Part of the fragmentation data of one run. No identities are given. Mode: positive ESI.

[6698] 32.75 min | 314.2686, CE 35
114.1073 2
132.1562 44
142.1722 3
222.1953 2
248.2790 4
250.3008 2
254.1931 2
260.2670 5
296.2441 100
297.3315 2

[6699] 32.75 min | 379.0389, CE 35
309.9635 34
310.9630 100

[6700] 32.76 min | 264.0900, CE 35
180.0060 1
189.8011 2
218.0510 2
220.1958 1
223.0145 3
236.0234 4
246.2900 7
249.0623 100
250.0651 1
250.9567 2

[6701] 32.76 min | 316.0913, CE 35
114.1318 2
115.1266 1
132.1162 34
133.1755 13
249.2448 4
251.3088 1
255.3060 2
261.2954 4
274.9245 3
297.2979 100

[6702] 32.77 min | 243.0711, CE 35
159.1617 13
173.2144 26
186.9717 17
197.0974 38
202.1322 56
215.1008 26
222.0434 38
225.0654 100
231.0249 17
234.9418 69

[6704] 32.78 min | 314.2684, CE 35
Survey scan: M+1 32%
110.0925 1
114.0065 1
132.0623 45
236.2974 2
248.1293 5
252.2835 1
266.2689 4
278.3177 24
286.0464 2
296.3220 100

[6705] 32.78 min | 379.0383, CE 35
310.0162 32
310.9867 100

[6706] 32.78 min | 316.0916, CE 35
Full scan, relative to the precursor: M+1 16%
114.0555 3
132.1290 32
134.1636 2
210.2520 3
240.2982 2
241.2463 11
261.2543 7
274.8598 2
279.2540 21
297.2976 100

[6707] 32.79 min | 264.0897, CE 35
180.0963 2
181.0960 2
218.0587 3
222.9638 1
235.9083 4
245.2847 1
248.9751 100
251.0822 2
254.8046 2

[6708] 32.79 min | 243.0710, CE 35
201.9823 31
206.9899 31
212.1911 28
214.8979 29
221.1525 34
222.2637 100
225.1174 92
229.1990 20
231.2530 37
235.2979 89

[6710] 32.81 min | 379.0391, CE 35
309.9901 32
310.9858 100

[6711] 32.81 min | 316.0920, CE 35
132.0757 29
133.1075 14
210.2548 4
211.2154 8
241.2768 10
261.2840 7
274.8707 4
279.3154 23
297.3103 100
298.3458 14

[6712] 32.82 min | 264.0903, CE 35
217.9771 1
222.9155 2
235.9950 2
236.9293 1
248.0834 2
248.9692 100
250.9727 2

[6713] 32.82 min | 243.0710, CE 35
145.1530 23
150.1162 13
199.0473 19
199.9638 13
202.1326 29
215.1068 31
222.0732 24
225.1960 100
231.1182 34
235.2405 61

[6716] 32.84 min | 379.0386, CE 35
310.1019 42
311.0314 100

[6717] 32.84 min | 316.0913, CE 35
114.1562 10
132.1208 32
133.0945 19
241.2589 17
261.0325 13
269.8590 8
274.8766 7
279.1838 31
280.0844 6
297.3652 100

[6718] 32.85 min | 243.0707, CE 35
130.0834 16
198.9807 27
201.0420 23
202.0136 54
207.0162 28
212.0414 30
215.1789 21
222.1044 19
225.1954 100
227.0778 58

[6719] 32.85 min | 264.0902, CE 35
180.0340 2
217.9797 4
235.7985 4
236.9906 1
246.2471 6
247.1439 1
248.0075 1
248.9948 100
251.0001 3
259.9135 2

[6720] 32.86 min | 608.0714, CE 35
363.2099 11
367.8552 6
395.1914 100
396.2318 22
426.9565 9
441.9003 36
560.9724 6
575.6509 6
589.9943 46
591.9540 13

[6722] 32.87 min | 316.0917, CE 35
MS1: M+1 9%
133.1616 8
135.1041 7
241.2992 13
261.0226 17
273.2243 17
275.0529 18
279.2774 28
280.2203 9
288.1512 11
297.3451 100

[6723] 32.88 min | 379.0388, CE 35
309.9820 34
310.9686 100

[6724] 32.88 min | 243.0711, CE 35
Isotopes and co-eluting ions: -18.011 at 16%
185.1041 13
199.1258 12
199.9951 24
202.0743 35
203.0544 10
214.0024 10
222.1249 10
225.1261 100
227.2321 23
235.2900 52

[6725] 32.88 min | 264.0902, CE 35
180.0559 1
218.0196 2
223.0234 2
235.8695 2
236.8543 1
246.2172 3
248.9841 100
250.1299 1
251.1337 3

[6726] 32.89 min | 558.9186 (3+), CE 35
456.4608 10
462.4330 78
465.7497 13
471.0498 8
471.7821 100
503.1484 10
503.8120 8
509.5950 8
547.0533 24
707.0266 5

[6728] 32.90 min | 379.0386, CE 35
309.9713 32
310.9628 100

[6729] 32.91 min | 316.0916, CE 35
133.1789 16
260.8766 40
270.0323 11
272.1765 12
273.1339 16
279.2226 17
288.2183 10
297.3417 100
298.2618 19
301.0341 9

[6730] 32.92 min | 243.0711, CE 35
132.9881 11
200.0771 18
201.1763 23
202.0159 13
203.0714 11
215.0709 12
220.0073 11
225.1836 68
227.2390 21
235.2322 100

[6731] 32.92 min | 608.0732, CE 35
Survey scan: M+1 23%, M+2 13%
352.9177 3
363.1789 9
395.2452 100
396.2314 22
426.9730 5
441.9599 19
560.9796 3
577.0945 3
590.1057 22
591.9680 6

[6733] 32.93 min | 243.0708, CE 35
77.0986 15
181.1905 7
197.1559 22
201.9954 29
203.0004 7
207.0517 18
215.9411 9
222.2801 35
225.1748 100
227.1760 28

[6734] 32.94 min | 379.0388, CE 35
309.9886 28
311.0093 100

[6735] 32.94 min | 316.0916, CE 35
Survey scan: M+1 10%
113.0475 26
132.0207 50
261.0634 100
273.0699 57
274.8706 47
279.3226 44
286.8165 42
294.2994 37
298.1294 75
299.3299 23

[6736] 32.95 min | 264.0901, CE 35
180.1567 2
218.2116 2
223.0454 2
235.9985 2
246.1908 3
248.9990 100
251.1173 2

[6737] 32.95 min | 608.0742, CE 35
353.0120 5
363.3066 7
368.0098 7
395.2759 100
396.2574 22
427.0970 11
441.9753 41
576.1736 5
590.0081 50
592.0389 12

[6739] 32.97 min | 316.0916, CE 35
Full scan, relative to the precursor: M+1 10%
241.3040 28
260.9248 100
273.0045 43
274.9501 20
279.3244 33
288.0119 26
297.3318 58
298.1646 26
301.3579 18
308.2127 23

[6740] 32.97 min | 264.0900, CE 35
180.0427 2
218.0313 4
222.1769 2
222.9989 3
236.0029 3
246.2566 5
247.0205 2
248.9901 100
250.0553 2
251.1638 2

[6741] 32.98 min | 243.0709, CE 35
131.0516 28
187.1421 24
199.2116 17
202.0109 89
214.1001 15
225.1907 100
226.1498 16
231.0424 27
233.1437 14
233.9140 16

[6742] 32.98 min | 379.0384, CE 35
309.9668 34
310.9500 100

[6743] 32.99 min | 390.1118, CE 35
308.0415 100
321.9769 19
334.9457 10
344.1787 19
345.6518 22
371.2739 16
372.2770 54
373.3256 13
375.0601 10
381.0690 10

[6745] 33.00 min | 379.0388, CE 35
309.9935 30
310.9962 100

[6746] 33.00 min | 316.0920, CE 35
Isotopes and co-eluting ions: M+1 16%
132.1748 43
200.9573 20
260.9899 100
272.9455 67
279.3302 21
286.0825 26
288.0672 55
289.9986 28
297.2477 98
298.0684 42

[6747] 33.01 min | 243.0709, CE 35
147.1487 15
187.2016 30
200.0306 23
201.9018 73
203.0164 13
211.0126 14
220.8620 17
225.1847 100
233.9199 33
234.9288 73

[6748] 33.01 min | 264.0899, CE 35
180.0540 2
208.9901 1
218.0573 4
222.9103 3
236.8814 1
246.2970 4
249.0712 100
251.0751 2

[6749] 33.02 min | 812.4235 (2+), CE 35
680.2333 26
680.8679 37
681.5067 19
723.5795 18
736.7853 43
737.3923 100
738.0521 30
789.0018 31
1165.5781 14
1166.5859 18

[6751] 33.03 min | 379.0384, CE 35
310.0276 37
310.9700 100

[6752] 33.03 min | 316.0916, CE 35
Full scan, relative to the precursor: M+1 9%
132.0969 6
132.9769 9
249.3146 7
261.0706 32
262.1535 13
273.1209 12
275.1272 8
279.2595 94
280.2799 11
297.3279 100

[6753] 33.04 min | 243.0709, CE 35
88.0079 9
172.1554 15
183.0823 10
199.1967 26
200.8712 10
201.9580 73
202.9656 18
215.0691 25
225.1208 100
228.9738 10

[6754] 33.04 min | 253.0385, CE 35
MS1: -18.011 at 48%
95.1249 14
151.0655 29
169.0928 13
207.1446 15
211.1246 13
212.1034 39
217.2492 25
225.0053 31
235.2248 100
237.0123 20

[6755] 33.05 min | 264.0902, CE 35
180.0113 2
181.0546 1
217.9451 2
235.8997 4
243.2617 1
249.0872 100
251.0041 3

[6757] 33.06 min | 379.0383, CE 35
310.1145 41
311.0084 100

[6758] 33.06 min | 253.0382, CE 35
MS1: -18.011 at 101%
151.1455 20
197.1284 18
208.0643 17
211.2306 20
212.0202 44
217.2129 22
225.1499 28
235.0698 100
236.9566 26
244.1530 18

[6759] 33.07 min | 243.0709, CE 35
76.9957 13
197.1115 13
201.9743 73
203.0021 24
212.9640 12
215.1544 16
221.9110 44
225.1989 100
227.1456 19
234.1295 25

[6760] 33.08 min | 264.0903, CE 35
181.0060 2
218.0823 1
235.2876 1
236.0345 3
236.9108 1
246.2586 6
248.9799 100
249.9671 1
250.9519 2
259.8295 1

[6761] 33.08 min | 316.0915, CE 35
132.0737 9
236.1263 16
238.1009 4
261.2383 12
262.2710 17
274.8130 4
279.1998 100
280.1620 19
297.2519 48
298.2767 10

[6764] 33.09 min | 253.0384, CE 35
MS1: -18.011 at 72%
95.0246 18
151.0826 30
197.1521 25
207.0970 13
212.0411 29
225.0489 18
232.2047 10
235.1831 100
236.9527 33
244.2572 22

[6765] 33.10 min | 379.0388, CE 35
309.9711 32
310.9448 100

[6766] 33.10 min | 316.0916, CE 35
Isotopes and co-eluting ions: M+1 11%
132.0852 7
133.0750 6
236.0799 16
261.3074 18
262.3200 22
278.1841 5
279.2273 100
280.2192 23
297.2903 57
298.2884 11

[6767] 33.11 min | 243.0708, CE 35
168.8860 16
183.2255 22
187.1755 25
201.8519 36
203.0319 47
215.1191 37
221.9905 25
225.0624 100
227.1801 22
235.0385 56

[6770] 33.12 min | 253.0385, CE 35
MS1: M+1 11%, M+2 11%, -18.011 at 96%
151.0861 48
165.1523 20
197.1986 27
208.0809 17
212.0715 39
217.2059 25
225.0156 37
235.2135 100
236.9982 23
241.1403 17

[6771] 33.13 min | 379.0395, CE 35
310.0058 34
310.9497 100

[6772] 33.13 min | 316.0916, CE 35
132.1302 6
133.0738 7
236.1991 17
238.2289 5
261.2423 8
262.1985 18
279.2294 100
280.1836 20
297.2712 46
298.2346 7

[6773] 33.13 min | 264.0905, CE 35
181.0803 1
218.0537 4
222.9805 2
235.8091 3
246.2766 4
247.1078 1
248.9991 100
251.0506 2
255.1926 1
259.8666 2

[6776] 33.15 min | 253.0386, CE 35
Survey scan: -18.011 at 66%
151.1337 29
197.2044 21
207.0393 24
211.2082 23
212.0737 48
225.1551 16
235.1385 100
236.1582 14
244.0933 26
245.1977 18

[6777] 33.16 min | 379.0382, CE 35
309.9868 36
310.9460 100

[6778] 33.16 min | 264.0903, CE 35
131.1629 2
180.0588 3
218.0963 4
221.8405 2
223.1109 2
235.7873 3
246.2373 7
249.0260 100
249.9858 1
251.1419 2

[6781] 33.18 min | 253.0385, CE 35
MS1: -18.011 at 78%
151.1187 58
183.1515 14
197.1832 24
211.1059 21
212.1410 40
217.0759 17
224.9881 26
235.2095 100
244.1079 24
244.9386 31

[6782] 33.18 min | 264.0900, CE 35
131.0963 1
180.0377 1
181.0007 1
218.0629 3
222.9607 2
235.8301 4
246.2091 6
249.0724 100
251.0830 1
254.7484 1

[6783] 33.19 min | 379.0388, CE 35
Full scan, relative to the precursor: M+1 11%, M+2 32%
310.0078 34
310.9685 100

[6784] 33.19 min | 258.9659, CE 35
161.0528 1
163.0488 2
184.8119 2
197.0854 3
212.9463 1
217.9080 100
223.0612 3
231.0203 8
241.1559 8
250.1135 31

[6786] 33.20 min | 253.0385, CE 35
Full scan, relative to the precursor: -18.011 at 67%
123.1042 25
151.1861 100
183.0729 27
197.1408 78
211.7596 94
217.1898 82
224.9700 34
237.1898 36
243.9501 54
244.7983 36

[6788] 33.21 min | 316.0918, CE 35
132.1364 8
224.2692 4
236.2361 9
250.2069 5
261.2459 23
262.2589 28
279.2661 100
280.3302 25
297.2706 70
298.2963 28

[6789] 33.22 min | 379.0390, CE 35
309.9693 34
310.9866 100

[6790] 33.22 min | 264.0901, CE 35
180.0787 2
218.0662 4
223.1363 2
235.9758 3
245.3031 2
246.2169 5
247.0806 2
248.9948 100
251.0798 2
259.9014 2

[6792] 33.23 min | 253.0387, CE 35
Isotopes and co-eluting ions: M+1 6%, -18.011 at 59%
151.1048 29
197.1702 27
207.2237 23
212.0645 41
217.1710 37
225.0646 27
235.1668 100
236.9322 29
244.2139 36
245.1924 20

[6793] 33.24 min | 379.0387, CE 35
309.9829 33
310.9492 100

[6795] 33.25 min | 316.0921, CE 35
236.2219 15
250.2381 52
261.1000 18
262.2916 58
270.2341 13
273.1576 8
279.1913 92
280.3267 99
288.0812 9
297.2223 100

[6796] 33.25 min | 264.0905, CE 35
180.0905 2
204.0871 1
208.0202 1
218.0077 2
235.9692 3
246.2209 3
248.0208 2
248.9717 100
250.9545 2
259.9939 1

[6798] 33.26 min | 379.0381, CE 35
309.9782 33
310.9575 100

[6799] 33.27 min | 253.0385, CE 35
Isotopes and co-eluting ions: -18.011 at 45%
151.0806 48
197.2237 22
211.1108 24
211.9985 38
217.1122 38
225.0365 33
235.2081 100
236.9537 15
238.2866 17
244.7884 25

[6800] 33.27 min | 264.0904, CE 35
180.0339 3
218.1844 2
223.0065 1
235.9109 5
246.2548 4
247.1766 2
249.0670 100
249.9572 1
251.0092 2
254.7823 1

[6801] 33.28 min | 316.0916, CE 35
116.0627 6
212.2464 12
250.2695 28
254.3132 2
261.0694 3
270.1780 2
273.1577 2
279.3085 9
297.1431 7
298.3351 100

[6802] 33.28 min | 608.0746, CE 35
363.2571 9
367.7293 6
395.2618 100
396.2769 27
427.0077 7
441.9954 40
575.9965 6
577.0817 5
590.0054 52
592.0412 13

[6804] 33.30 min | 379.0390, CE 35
309.9951 35
310.9637 100

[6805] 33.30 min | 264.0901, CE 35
181.0273 1
217.8695 5
222.8741 2
235.8391 4
246.2436 6
247.1661 2
248.9665 100
250.1474 1
251.0233 2
259.8857 1

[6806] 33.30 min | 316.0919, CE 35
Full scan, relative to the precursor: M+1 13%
212.2453 17
242.2633 13
254.2484 3
261.1237 2
262.3187 19
270.2716 2
275.0997 1
280.2724 51
297.3220 3
298.2963 100

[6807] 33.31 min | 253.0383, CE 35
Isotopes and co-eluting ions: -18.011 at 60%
151.1915 26
195.1870 9
197.1948 10
212.0372 41
217.1207 16
224.9501 22
235.1578 100
237.0575 29
244.0499 16
244.7624 20

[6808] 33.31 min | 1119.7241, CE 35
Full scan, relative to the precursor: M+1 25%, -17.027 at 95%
579.2021 43
615.3958 12
739.8138 34
742.7943 10
779.2297 36
851.7562 25
935.5114 51
968.1422 100

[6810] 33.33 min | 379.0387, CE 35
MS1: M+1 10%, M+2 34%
309.9767 33
310.9496 100

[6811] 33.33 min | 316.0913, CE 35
116.1202 3
254.2843 2
268.3192 2
270.1243 1
280.2420 54
298.2732 100

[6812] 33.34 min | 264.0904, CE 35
181.1284 2
223.2019 1
236.0528 4
246.2914 2
248.9562 100
251.0247 2

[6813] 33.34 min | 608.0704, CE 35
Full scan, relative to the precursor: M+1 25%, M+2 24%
352.9940 3
363.2775 9
395.2051 100
396.2142 22
426.9631 4
441.9697 18
575.4491 3
576.1921 4
590.1161 22
592.0331 6

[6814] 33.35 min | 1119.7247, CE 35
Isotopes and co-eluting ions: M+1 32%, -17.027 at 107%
460.2303 35
485.0105 33
705.9696 59
792.3772 51
793.1644 41
843.7896 34
974.3578 58
988.2581 100
1032.6846 33
1045.9851 75

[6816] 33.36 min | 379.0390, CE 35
310.0056 32
311.0103 100

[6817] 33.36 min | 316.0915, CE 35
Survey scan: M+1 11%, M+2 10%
116.1083 4
242.2679 11
250.2610 31
251.2874 2
262.2450 18
268.2525 2
274.7973 1
280.2155 58
297.3481 2
298.3246 100

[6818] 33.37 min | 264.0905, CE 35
179.9805 2
181.0526 1
198.9721 1
217.9095 2
235.9489 4
246.0293 3
248.9726 100
249.8474 2
250.9297 2
259.9953 2

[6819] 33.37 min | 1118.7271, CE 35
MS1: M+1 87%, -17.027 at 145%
647.4171 25
765.9206 68
792.9036 30
822.9221 85
829.5112 25
881.1907 43
1013.5332 25
1039.5591 95
1046.3378 52
1105.0634 100

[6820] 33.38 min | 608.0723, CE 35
353.1064 5
363.2470 9
367.7938 8
395.2144 100
396.2336 25
427.0549 10
441.9736 44
576.0281 7
590.0980 49
592.0167 14

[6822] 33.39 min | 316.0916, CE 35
116.1317 4
238.2375 4
242.2966 11
250.3166 31
261.0297 2
270.2257 2
280.2365 54
288.0007 1
298.3452 100
304.1493 2

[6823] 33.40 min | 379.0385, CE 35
310.0107 34
310.9790 100

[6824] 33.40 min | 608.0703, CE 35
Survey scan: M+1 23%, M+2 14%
363.2194 6
367.8108 8
395.2341 100
396.2847 25
427.0854 10
441.9447 42
561.0084 9
576.0853 7
589.9719 56
592.0458 14

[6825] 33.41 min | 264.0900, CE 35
180.0626 2
180.9829 2
217.9769 1
235.9621 4
237.0529 1
246.2358 3
247.9926 2
248.9851 100
249.9788 1
251.0806 3

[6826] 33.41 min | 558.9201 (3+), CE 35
456.4733 9
462.3957 68
465.7617 11
471.7112 100
503.1952 9
503.8233 8
509.2536 8
546.6704 14
547.4857 7
706.7597 5

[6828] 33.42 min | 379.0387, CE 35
310.0049 31
310.9858 100

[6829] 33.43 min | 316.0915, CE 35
242.3052 8
252.2950 2
254.2996 2
260.8868 4
273.1505 3
274.9476 2
279.1711 2
280.2715 37
298.2943 100
306.1173 1

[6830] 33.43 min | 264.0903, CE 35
180.0173 2
218.0995 4
223.0938 2
235.9483 3
236.8377 1
246.2342 4
249.0454 100
249.9817 1
250.9776 3

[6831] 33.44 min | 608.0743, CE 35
353.0175 4
363.2375 7
367.8147 7
395.1878 100
396.2219 24
426.9901 8
441.9237 35
560.9142 6
589.9496 45
591.9212 11

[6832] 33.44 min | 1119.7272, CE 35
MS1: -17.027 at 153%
973.5721 48
1072.9550 30
1101.3885 100

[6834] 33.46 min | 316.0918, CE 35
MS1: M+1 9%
212.2284 14
238.2721 3
254.2999 1
260.9940 1
280.2527 23
298.2828 100

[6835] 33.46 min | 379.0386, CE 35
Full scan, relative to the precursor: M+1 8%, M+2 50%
309.9718 35
310.9766 100

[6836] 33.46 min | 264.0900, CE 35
180.0353 1
218.1195 2
222.8657 2
235.9447 2
236.9141 1
247.9064 1
249.0359 100
251.1251 3

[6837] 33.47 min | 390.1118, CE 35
282.2036 14
297.7222 34
299.0693 14
307.9677 100
322.0279 25
344.0827 41
347.0817 22
348.8120 15
362.3014 14
372.3245 45

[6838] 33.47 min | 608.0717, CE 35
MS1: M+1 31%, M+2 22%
363.2446 8
367.8602 8
395.2095 100
396.2503 20
427.0644 11
441.9152 52
576.1618 8
577.0403 6
590.0714 59
592.0498 15

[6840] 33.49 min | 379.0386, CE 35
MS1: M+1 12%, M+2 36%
310.0359 32
311.0888 100

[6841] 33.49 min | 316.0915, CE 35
262.3059 4
280.3004 20
298.2827 100

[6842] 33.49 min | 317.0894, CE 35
212.2466 16
242.2581 4
250.2459 5
262.2342 3
280.2798 21
298.2615 100
299.3268 19

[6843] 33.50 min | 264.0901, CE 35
180.0732 2
181.0787 1
218.1640 5
223.0131 2
235.8120 4
248.9591 100
250.1380 1
250.9301 2
255.1851 1
259.9654 1

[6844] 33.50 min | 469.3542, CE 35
338.8296 24
353.1945 8
375.1122 10
378.9525 19
424.8331 57
425.9634 22
441.0687 10
451.0507 22
452.8775 100
453.8370 69

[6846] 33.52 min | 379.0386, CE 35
310.1195 42
311.0218 100

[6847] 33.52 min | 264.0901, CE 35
180.0724 4
181.0691 1
217.9726 2
221.0729 1
235.9422 3
248.1680 3
249.0466 100
250.0939 2
251.0084 2
260.0291 1

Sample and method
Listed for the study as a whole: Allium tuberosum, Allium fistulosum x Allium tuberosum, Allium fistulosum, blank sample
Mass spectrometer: LTQ-FT (Thermo Fisher Scientific)
Run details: organism: Allium fistulosum; cultivar: Nissatonegi; tissue: leaf
Title: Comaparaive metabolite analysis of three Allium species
